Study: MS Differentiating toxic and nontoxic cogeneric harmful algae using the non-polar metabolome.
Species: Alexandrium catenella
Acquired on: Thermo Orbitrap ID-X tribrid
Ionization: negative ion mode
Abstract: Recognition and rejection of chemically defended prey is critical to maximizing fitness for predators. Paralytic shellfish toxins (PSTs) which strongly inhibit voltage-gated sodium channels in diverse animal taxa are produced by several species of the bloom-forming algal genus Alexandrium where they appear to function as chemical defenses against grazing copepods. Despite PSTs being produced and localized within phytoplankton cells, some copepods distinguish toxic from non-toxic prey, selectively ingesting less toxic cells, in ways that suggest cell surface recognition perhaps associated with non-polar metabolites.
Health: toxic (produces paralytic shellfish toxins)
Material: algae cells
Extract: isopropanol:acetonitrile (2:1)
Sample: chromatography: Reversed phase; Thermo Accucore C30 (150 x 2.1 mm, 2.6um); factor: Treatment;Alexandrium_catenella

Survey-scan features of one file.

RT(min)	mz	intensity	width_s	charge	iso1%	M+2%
4.60	576.499	2.6e5	3	1	33	-
4.60	965.492	2.2e5	4	1	83	-
4.60	909.517	2.1e5	5	1	55	-
4.60	879.528	1.3e5	6	-	-	-
4.60	407.292	1.2e5	3	-	-	-
4.60	1839.191	1.1e5	3	1	125	77
4.60	827.510	1.1e5	4	-	-	-
4.60	998.522	9.8e4	8	-	-	-
4.61	683.477	3.9e5	6	1	44	35
4.61	826.569	3.5e5	4	-	-	-
4.61	612.476	2.7e5	3	1	33	-
4.61	790.532	2.2e5	5	1	73	-
4.61	690.493	2.1e5	5	1	50	-
4.61	981.524	1.4e5	5	1	63	-
4.61	521.138	1.0e5	20	-	-	-
4.62	798.610	4.3e5	4	1	46	-
4.62	736.483	1.9e5	4	-	-	-
4.62	965.616	1.0e5	5	-	-	-
4.63	1132.627	2.7e5	4	1	58	31
4.63	830.564	2.5e5	4	1	60	-
4.63	769.468	2.1e5	8	1	56	-
4.63	970.527	1.3e5	7	-	-	-
4.63	968.511	1.3e5	4	-	-	-
4.63	665.609	1.1e5	6	-	-	-
4.64	808.486	4.0e5	5	1	32	-
4.64	578.479	3.9e5	6	-	-	-
4.64	727.496	2.3e5	4	1	49	-
4.64	789.529	1.5e5	5	-	-	-
4.64	892.541	1.2e5	5	1	76	-
4.64	949.533	1.0e5	6	1	78	-
4.65	867.545	2.2e5	4	1	54	-
4.65	681.506	1.1e5	5	-	-	-
4.66	969.524	1.9e5	7	-	-	-
4.66	803.528	1.8e5	4	1	80	-
4.66	1135.350	1.2e5	5	-	-	-
4.66	852.585	1.2e5	7	1	55	-
4.66	479.091	1.1e5	6	-	-	-
4.66	901.567	1.0e5	5	-	-	-
4.67	849.574	2.7e5	6	1	40	-
4.67	798.512	2.3e5	7	1	55	-
4.67	1030.600	1.2e5	4	-	-	-
4.67	788.495	1.1e5	5	-	-	-
4.67	1377.065	1.0e5	3	1	93	-
4.68	580.494	2.5e5	7	1	43	-
4.68	1094.650	1.7e5	6	1	69	-
4.68	1075.624	1.4e5	6	-	-	-
4.68	738.417	1.3e5	4	-	-	-
4.69	1259.747	4.0e5	4	1	87	34
4.69	1347.055	3.3e5	4	1	64	27
4.69	719.517	1.7e5	3	-	-	-
4.69	751.444	1.3e5	4	-	-	-
4.69	720.451	1.2e5	5	-	-	-
4.69	812.527	1.2e5	5	-	-	-
4.69	778.479	1.1e5	3	-	-	-
4.69	1183.006	1.1e5	3	-	-	-
4.69	247.000	1.0e5	12	-	-	-
4.69	811.519	9.8e4	4	-	-	-
4.70	784.496	2.1e5	7	-	-	-
4.70	173.436	2.0e5	7	-	-	-
4.70	748.446	1.9e5	5	1	58	-
4.70	1170.003	1.9e5	4	1	85	-
4.70	594.510	1.0e5	7	-	-	-
4.71	760.504	4.5e5	6	1	58	-
4.71	703.527	3.6e5	5	1	46	-
4.71	1817.550	2.2e5	4	1	92	64
4.71	1184.018	2.0e5	4	1	70	-
4.71	1320.032	1.9e5	4	1	72	-
4.71	1656.163	1.7e5	4	1	113	75
4.71	628.512	1.6e5	6	-	-	-
4.71	951.513	1.6e5	3	1	63	-
4.71	1074.621	1.4e5	7	-	-	-
4.71	1206.039	1.2e5	4	1	106	-
4.72	1067.647	3.5e5	3	-	-	-
4.72	1213.029	2.8e5	4	-	-	-
4.72	635.501	2.1e5	7	1	41	-
4.72	780.521	2.0e5	7	-	-	-
4.72	896.699	1.9e5	6	1	72	-
4.72	656.506	1.7e5	6	1	63	-
4.72	630.507	1.3e5	7	-	-	-
4.72	643.846	1.2e5	4	-	-	-
4.72	766.505	1.2e5	6	-	-	-
4.72	749.518	1.1e5	5	-	-	-
4.72	653.043	1.0e5	6	-	-	-
4.72	653.246	1.0e5	4	-	-	-
4.72	844.533	9.8e4	6	-	-	-
4.73	600.453	4.3e5	5	1	21	-
4.73	673.521	2.1e5	6	-	-	-
4.73	1097.880	1.9e5	3	1	75	-
4.73	785.499	1.6e5	5	-	-	-
4.73	1168.952	1.1e5	3	1	95	-
4.73	1365.058	9.8e4	3	-	-	-
4.74	669.436	1.8e5	6	1	45	-
4.74	937.611	1.3e5	6	1	90	-
4.74	1373.071	1.0e5	3	1	98	-
4.75	748.515	2.1e5	7	-	-	-
4.75	925.661	1.2e5	6	-	-	-
4.75	742.505	1.1e5	6	-	-	-
4.76	1100.992	1.2e5	4	1	90	-
4.76	368.999	1.0e5	6	-	-	-
4.77	514.460	2.4e5	6	1	35	-
4.77	878.567	1.7e5	5	-	-	-
4.77	192.989	1.5e5	35	-	-	-
4.77	1001.669	1.2e5	4	-	-	-
4.77	837.535	9.4e4	7	-	-	-
4.78	681.506	2.6e5	4	1	43	-
4.78	844.595	2.3e5	3	-	-	-
4.78	939.911	2.3e5	4	1	55	36
4.78	924.657	1.5e5	6	-	-	-
4.78	451.039	1.1e5	43	-	-	-
4.78	867.545	1.1e5	5	1	44	-
4.78	745.647	9.8e4	4	-	-	-
4.79	815.604	3.3e5	6	1	60	15
4.79	1161.976	1.6e5	3	1	83	30
4.79	709.505	1.1e5	3	-	-	-
4.79	1402.410	1.1e5	3	1	105	-
4.79	677.480	5.9e5	4	1	35	12
4.79	963.626	5.3e5	4	1	49	17
4.79	753.512	3.5e5	4	1	40	-
4.79	627.465	1.8e5	4	1	47	-
4.79	1146.670	1.4e5	6	1	60	-
4.79	676.484	1.3e5	4	-	-	-
4.79	567.510	1.1e5	4	-	-	-
4.79	242.987	1.1e5	18	-	-	-
4.79	320.998	1.0e5	40	-	-	-
4.80	1078.682	3.7e5	6	1	80	33
4.80	917.544	3.6e5	5	1	64	-
4.80	975.955	2.9e5	3	1	65	-
4.80	341.004	2.0e5	35	-	-	-
4.80	1000.665	1.4e5	6	-	-	-
4.80	1205.776	1.1e5	4	1	69	-
4.80	176.998	1.0e5	7	-	-	-
4.81	856.579	3.2e5	4	1	57	-
4.81	1124.661	1.8e5	5	1	61	30
4.81	226.995	1.5e5	29	-	-	-
4.81	276.992	1.2e5	42	-	-	-
4.81	855.537	1.0e5	5	1	55	-
4.82	904.583	2.8e5	6	1	67	-
4.82	591.471	1.7e5	4	-	-	-
4.82	273.017	1.3e5	13	-	-	-
4.82	213.015	1.2e5	5	-	-	-
4.82	820.317	1.2e5	4	1	45	-
4.83	704.508	4.0e5	4	1	43	12
4.83	626.492	2.1e5	4	1	40	27
4.83	291.008	1.9e5	29	-	-	-
4.83	593.082	1.6e5	14	-	-	-
4.83	487.020	1.4e5	34	-	-	-
4.83	467.014	9.6e4	39	-	-	-
4.84	703.496	5.0e5	7	1	41	12
4.84	821.546	3.0e5	6	1	45	-
4.84	513.457	2.0e5	4	-	-	-
4.84	323.013	1.7e5	31	-	-	-
4.84	825.573	1.6e5	4	1	58	-
4.84	566.478	1.6e5	4	1	41	-
4.84	387.026	1.5e5	12	-	-	-
4.84	702.500	1.4e5	6	-	-	-
4.84	590.515	1.3e5	5	-	-	-
4.84	1135.635	1.0e5	4	1	79	-
4.84	501.036	9.7e4	38	-	-	-
4.84	194.989	9.5e4	11	-	-	-
4.85	637.461	2.7e5	6	1	26	-
4.85	212.911	2.6e5	14	-	-	-
4.85	621.582	1.2e5	7	1	46	-
4.85	383.014	1.1e5	12	-	-	-
4.85	950.673	1.0e5	5	1	65	-
4.85	351.008	1.0e5	17	-	-	-
4.85	326.988	9.5e4	32	-	-	-
4.86	248.961	5.7e5	6	-	-	-
4.86	591.572	2.2e5	5	1	53	-
4.86	750.498	1.4e5	5	1	52	-
4.87	1035.643	2.6e5	9	1	63	29
4.87	677.515	2.2e5	4	1	52	-
4.88	835.594	5.9e5	6	1	49	16
4.89	519.027	1.5e5	42	-	-	-
4.90	773.534	2.8e5	6	1	55	-
4.90	437.023	1.5e5	28	-	-	-
4.90	368.999	1.0e5	11	-	-	-
4.90	601.029	9.7e4	63	-	-	-
4.91	847.561	4.5e5	6	1	52	14
4.91	259.002	2.0e5	39	-	-	-
4.91	866.600	1.3e5	7	1	66	-
4.91	1176.633	1.0e5	6	-	-	-
4.92	1013.550	5.4e5	4	1	68	22
4.92	995.539	9.7e4	4	-	-	-
4.93	1206.862	4.4e5	4	1	70	30
4.93	692.508	3.1e5	4	1	46	-
4.93	967.508	2.5e5	4	1	64	-
4.93	1107.703	1.7e5	6	1	70	-
4.93	987.534	1.5e5	7	1	98	-
4.93	738.498	1.2e5	6	1	50	-
4.93	397.889	1.2e5	17	-	-	-
4.93	351.008	1.0e5	13	-	-	-
4.93	1063.676	1.0e5	5	-	-	-
4.93	1089.668	9.6e4	4	1	68	-
4.94	614.492	4.4e5	3	1	30	30
4.94	156.981	2.8e5	4	-	-	-
4.94	1069.663	2.2e5	4	-	-	-
4.94	465.268	1.8e5	4	-	-	-
4.94	972.558	1.7e5	3	-	-	-
4.94	877.512	1.7e5	4	1	54	-
4.94	971.554	1.6e5	4	-	-	-
4.94	578.515	1.4e5	3	-	-	-
4.94	840.584	1.4e5	4	1	41	-
4.94	960.679	1.3e5	4	-	-	-
4.94	1017.650	1.2e5	7	1	56	-
4.94	170.833	1.0e5	10	-	-	-
4.94	981.602	1.0e5	6	1	65	-
4.94	1185.732	9.8e4	3	1	71	-
4.95	159.975	5.6e5	6	-	-	-
4.95	1259.747	3.8e5	4	1	93	47
4.95	365.342	2.4e5	4	1	33	-
4.95	739.515	1.7e5	4	1	69	-
4.95	961.682	1.4e5	4	-	-	-
4.95	1232.878	1.0e5	4	1	87	-
4.96	803.545	5.3e5	4	1	42	25
4.96	652.484	2.3e5	4	-	-	-
4.96	580.494	2.0e5	4	1	35	-
4.96	633.035	9.7e4	35	-	-	-
4.97	881.561	5.8e5	5	1	53	15
4.97	957.524	1.0e5	6	-	-	-
4.98	1285.763	2.4e5	4	1	93	50
4.98	218.989	1.1e5	14	-	-	-
4.98	927.551	1.0e5	5	1	64	-
4.99	1132.825	1.1e5	5	1	72	-
4.99	949.549	1.1e5	5	1	64	-
5.00	787.550	3.3e5	5	1	44	-
5.00	1011.571	1.1e5	6	1	75	-
5.00	250.995	1.1e5	31	-	-	-
5.01	637.461	1.7e5	6	1	49	-
5.03	1000.537	2.2e5	8	1	28	-
5.04	775.550	2.9e5	6	1	48	-
5.04	809.499	2.7e5	5	1	42	-
5.04	433.012	1.1e5	28	-	-	-
5.04	440.998	1.0e5	29	-	-	-
5.04	1045.681	2.4e5	11	-	-	-
5.04	763.509	1.7e5	5	1	58	-
5.04	753.512	1.1e5	7	1	51	-
5.04	617.482	1.1e5	5	-	-	-
5.05	695.522	5.5e5	5	1	44	11
5.05	851.550	3.2e5	5	1	51	-
5.05	999.535	2.9e5	8	-	-	-
5.05	716.524	2.8e5	6	1	42	23
5.05	721.468	1.6e5	11	1	43	-
5.05	649.516	1.4e5	4	1	31	-
5.06	1069.663	3.7e5	5	1	79	26
5.06	1013.550	1.9e5	3	1	64	-
5.06	988.710	1.5e5	8	1	65	-
5.06	341.145	1.5e5	22	-	-	-
5.06	650.536	1.4e5	4	-	-	-
5.06	919.538	1.1e5	6	1	68	-
5.07	702.500	2.7e5	4	-	-	-
5.07	635.598	1.5e5	5	1	39	-
5.07	867.546	1.3e5	6	1	66	-
5.08	771.484	4.2e5	5	1	46	-
5.08	797.615	1.8e5	5	1	50	-
5.09	455.014	1.5e5	71	-	-	-
5.09	332.998	1.1e5	37	-	-	-
5.09	1071.697	1.0e5	11	1	77	-
5.10	971.666	2.5e5	9	1	83	23
5.10	204.989	1.5e5	30	-	-	-
5.10	972.715	1.1e5	9	-	-	-
5.11	1005.683	3.2e5	5	1	81	27
5.11	877.566	1.7e5	6	1	63	-
5.11	1046.685	1.6e5	10	1	37	-
5.11	605.587	1.2e5	5	1	42	-
5.11	993.647	1.1e5	9	-	-	-
5.11	770.487	1.0e5	5	-	-	-
5.12	299.099	4.5e5	16	-	-	-
5.13	1173.292	5.0e5	4	1	96	73
5.13	580.494	2.9e5	6	1	32	-
5.13	345.104	2.6e5	13	-	-	-
5.13	662.536	2.0e5	6	1	48	-
5.13	799.482	1.3e5	4	1	63	-
5.13	728.516	1.3e5	5	-	-	-
5.13	405.071	1.3e5	15	-	-	-
5.13	497.025	9.6e4	28	-	-	-
5.14	639.484	3.5e5	4	1	52	-
5.14	730.515	2.7e5	5	1	19	-
5.14	797.499	2.5e5	6	1	50	-
5.14	355.019	2.1e5	41	-	-	-
5.14	423.007	1.8e5	29	-	-	-
5.14	469.030	1.4e5	39	-	-	-
5.15	981.524	1.5e5	5	1	92	-
5.15	640.552	1.4e5	3	-	-	-
5.15	194.989	1.1e5	3	-	-	-
5.15	499.020	9.4e4	30	-	-	-
5.16	951.591	3.4e5	9	1	57	-
5.16	373.010	1.9e5	37	-	-	-
5.16	708.539	1.5e5	4	-	-	-
5.16	465.018	1.3e5	44	-	-	-
5.16	241.011	1.3e5	33	-	-	-
5.16	369.035	1.0e5	14	-	-	-
5.16	417.017	9.6e4	22	-	-	-
5.16	769.547	5.1e5	4	1	45	16
5.16	483.009	1.0e5	37	-	-	-
5.17	305.023	1.1e5	28	-	-	-
5.18	706.524	1.2e5	3	-	-	-
5.18	337.029	1.2e5	39	-	-	-
5.18	1080.698	1.0e5	4	1	78	-
5.18	533.043	1.0e5	47	-	-	-
5.18	553.483	9.8e4	6	-	-	-
5.18	1227.670	9.8e4	8	1	96	-
5.18	994.650	9.5e4	12	-	-	-
5.19	795.563	2.5e5	5	1	46	-
5.19	403.001	1.0e5	29	-	-	-
5.20	695.503	2.6e5	3	1	42	-
5.20	1045.665	9.8e4	6	1	75	-
5.20	435.007	9.5e4	33	-	-	-
5.21	749.534	3.3e5	5	1	52	-
5.21	1086.648	2.4e5	5	1	73	24
5.21	638.536	1.1e5	7	1	55	-
5.22	571.497	1.4e5	6	-	-	-
5.23	511.485	1.7e5	4	1	34	-
5.24	891.600	1.2e5	7	1	64	-
5.25	1066.655	5.2e5	4	1	68	31
5.25	1856.348	4.5e5	4	1	122	78
5.25	635.489	4.2e5	3	1	47	-
5.25	940.645	3.6e5	6	1	71	31
5.25	1253.974	2.4e5	4	1	92	33
5.25	1161.820	1.8e5	3	1	63	-
5.25	1541.164	1.3e5	3	1	100	56
5.25	1225.981	9.7e4	2	-	-	-
5.25	890.644	9.7e4	3	-	-	-
5.26	1490.057	3.1e5	3	1	106	64
5.26	1279.973	1.1e5	2	-	-	-
5.27	1177.724	4.2e5	4	1	74	26
5.27	1085.773	1.1e5	4	1	46	-
5.28	969.556	2.1e5	4	1	75	-
5.28	764.581	5.0e5	5	1	42	13
5.28	1859.206	4.8e5	4	1	159	105
5.28	747.484	4.5e5	4	1	57	-
5.28	1684.083	2.2e5	5	1	117	78
5.29	746.488	1.2e5	3	-	-	-
5.30	1543.026	1.0e5	4	-	-	-
5.31	1132.826	1.8e5	6	1	100	44
5.31	1008.535	1.5e5	4	1	64	-
5.31	1050.546	1.3e5	4	1	62	-
5.31	1085.529	1.3e5	4	-	-	-
5.32	1024.518	3.5e5	6	1	38	15
5.32	705.512	2.4e5	4	1	35	-
5.32	1065.512	1.7e5	4	1	55	-
5.32	212.911	1.3e5	4	-	-	-
5.32	1930.049	1.2e5	3	1	78	-
5.32	1382.771	9.6e4	5	1	90	-
5.33	1069.667	4.6e5	5	1	65	28
5.33	1570.037	1.6e5	4	1	105	68
5.33	1012.710	1.6e5	5	1	66	-
5.33	200.859	1.0e5	7	-	-	-
5.34	1836.062	1.7e5	6	1	174	-
5.34	1089.505	1.7e5	4	1	108	-
5.34	722.503	1.1e5	4	-	-	-
5.35	1095.679	2.8e5	6	1	91	48
5.35	664.309	1.6e5	4	-	-	-
5.35	773.499	1.3e5	4	-	-	-
5.35	1086.533	9.7e4	4	-	-	-
5.36	1403.848	2.6e5	4	-	-	-
5.36	997.519	2.0e5	3	-	-	-
5.36	676.513	1.3e5	3	-	-	-
5.36	1027.493	1.0e5	8	-	-	-
5.36	1405.855	1.0e5	4	-	-	-
5.37	1041.510	1.5e5	7	-	-	-
5.37	1518.061	1.5e5	2	-	-	-
5.37	1592.040	1.3e5	3	1	70	-
5.37	843.545	1.3e5	3	1	52	-
5.37	598.497	1.2e5	3	-	-	-
5.37	951.514	1.2e5	7	-	-	-
5.38	905.652	5.2e5	6	1	57	25
5.38	900.658	4.6e5	4	1	59	18
5.38	1354.006	3.2e5	4	1	81	44
5.38	796.503	2.9e5	4	-	-	-
5.38	280.984	9.9e4	6	-	-	-
5.39	799.483	6.0e5	5	1	66	14
5.39	971.665	3.7e5	9	1	75	-
5.39	1326.013	2.7e5	4	1	81	-
5.39	570.510	2.0e5	3	-	-	-
5.39	1404.851	1.8e5	5	-	-	-
5.39	156.981	1.5e5	8	-	-	-
5.39	872.638	1.3e5	6	-	-	-
5.39	712.506	1.3e5	4	-	-	-
5.39	626.536	1.1e5	6	-	-	-
5.40	1164.712	1.7e5	9	-	-	-
5.40	411.384	1.2e5	9	-	-	-
5.40	1609.043	1.1e5	3	-	-	-
5.40	1051.528	1.0e5	6	-	-	-
5.40	800.626	9.6e4	3	-	-	-
5.40	929.493	2.4e5	6	1	91	-
5.40	817.561	2.3e5	6	-	-	-
5.40	986.513	2.0e5	3	1	89	-
5.40	747.542	1.2e5	9	-	-	-
5.40	864.483	1.0e5	2	-	-	-
5.41	895.577	3.7e5	10	1	44	16
5.41	794.545	2.6e5	6	-	-	-
5.41	1848.045	2.4e5	4	1	125	-
5.41	173.436	2.4e5	8	-	-	-
5.41	871.634	2.2e5	7	-	-	-
5.41	923.516	1.8e5	4	-	-	-
5.41	1059.493	1.7e5	11	1	99	-
5.41	941.567	1.6e5	4	1	58	-
5.41	843.490	1.5e5	6	-	-	-
5.41	1753.121	1.5e5	4	1	93	-
5.41	1908.066	1.3e5	6	1	143	-
